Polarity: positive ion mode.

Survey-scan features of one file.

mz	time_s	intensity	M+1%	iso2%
275.203	589	2.1e1	-	-
128.952	590	4.3e1	-	-
115.964	590	2.0e1	-	-
1179.381	591	2.1e1	-	-
953.282	593	2.8e1	-	-
943.883	593	2.5e1	-	-
130.969	594	4.1e1	-	-
1179.615	595	2.9e1	-	-
1179.883	595	2.2e1	-	-
186.958	595	4.1e1	-	-
241.880	596	2.3e1	-	-
183.078	597	4.1e1	-	-
130.967	597	3.4e1	-	-
1191.608	597	2.5e1	-	-
446.251	598	3.1e1	-	-
100.507	598	2.5e1	-	-
415.202	600	4.1e1	-	-
186.954	600	3.1e1	-	-
141.961	602	5.3e1	-	-
141.959	604	4.1e1	-	-
318.299	604	3.5e1	-	-
128.952	604	3.2e1	12	-
446.245	605	3.4e1	-	-
415.206	605	6.3e1	35	-
113.964	608	4.8e1	-	-
115.966	608	2.0e1	-	-
415.211	609	6.3e1	-	-
139.990	609	2.4e1	-	-
186.958	610	4.2e1	-	-
318.295	610	3.8e1	-	-
446.252	611	7.2e1	-	-
437.190	611	4.7e1	-	-
366.144	611	6.7e1	39	-
110.017	611	3.6e1	-	-
416.212	611	3.0e1	-	-
678.373	612	4.2e1	-	-
128.950	612	3.7e1	-	-
706.817	612	2.7e1	-	-
309.208	612	2.1e1	-	-
355.275	613	2.9e1	-	-
100.506	615	2.1e1	-	-
115.964	615	2.1e1	-	-
569.226	616	3.7e1	-	-
279.234	616	2.5e1	-	-
336.262	617	4.7e1	-	-
355.270	617	4.6e1	-	-
309.202	617	2.6e1	-	-
1370.767	617	3.6e1	-	-
573.229	617	2.7e1	-	-
674.306	617	2.7e1	-	-
730.773	617	2.6e1	-	-
741.273	617	2.1e1	-	-
1377.719	618	4.9e1	-	-
1042.511	618	4.1e1	-	-
615.304	618	3.7e1	-	-
568.236	618	3.0e1	-	-
723.425	618	2.2e1	-	-
839.427	618	2.0e1	-	-
678.382	619	5.3e1	-	-
1032.523	619	4.4e1	74	-
568.221	619	3.1e1	-	-
1045.505	619	3.1e1	42	32
1407.645	619	3.6e1	-	-
735.289	619	2.3e1	-	-
415.205	619	2.2e1	-	-
1381.189	619	2.0e1	105	-
336.255	620	5.1e1	-	-
285.118	620	2.6e1	-	-
634.276	620	2.6e1	-	-
279.228	620	2.1e1	-	-
309.207	621	2.7e1	-	-
615.290	621	3.7e1	-	-
1032.516	622	3.7e1	-	-
358.160	622	2.8e1	-	-
100.509	622	2.5e1	-	-
415.200	622	2.1e1	-	-
158.961	623	6.3e1	-	-
1407.649	623	3.8e1	-	-
575.258	623	3.2e1	-	-
369.149	624	2.1e1	-	-
520.260	625	5.6e1	-	-
366.140	625	9.0e1	-	-
571.235	625	6.6e1	-	-
1032.528	625	2.7e1	-	-
615.298	626	3.7e1	-	-
633.272	626	6.3e1	-	-
1380.694	626	4.3e1	-	-
406.171	626	2.9e1	-	-
703.813	626	2.8e1	-	-
128.948	626	2.4e1	-	-
1042.005	626	2.3e1	-	-
1068.961	626	2.3e1	100	-
696.834	626	2.3e1	-	-
368.142	627	9.1e1	46	-
673.302	627	8.1e1	-	-
722.421	627	7.8e1	43	19
243.211	627	6.4e1	-	-
262.226	627	6.1e1	26	-
1382.198	627	5.4e1	62	-
593.239	627	4.4e1	-	-
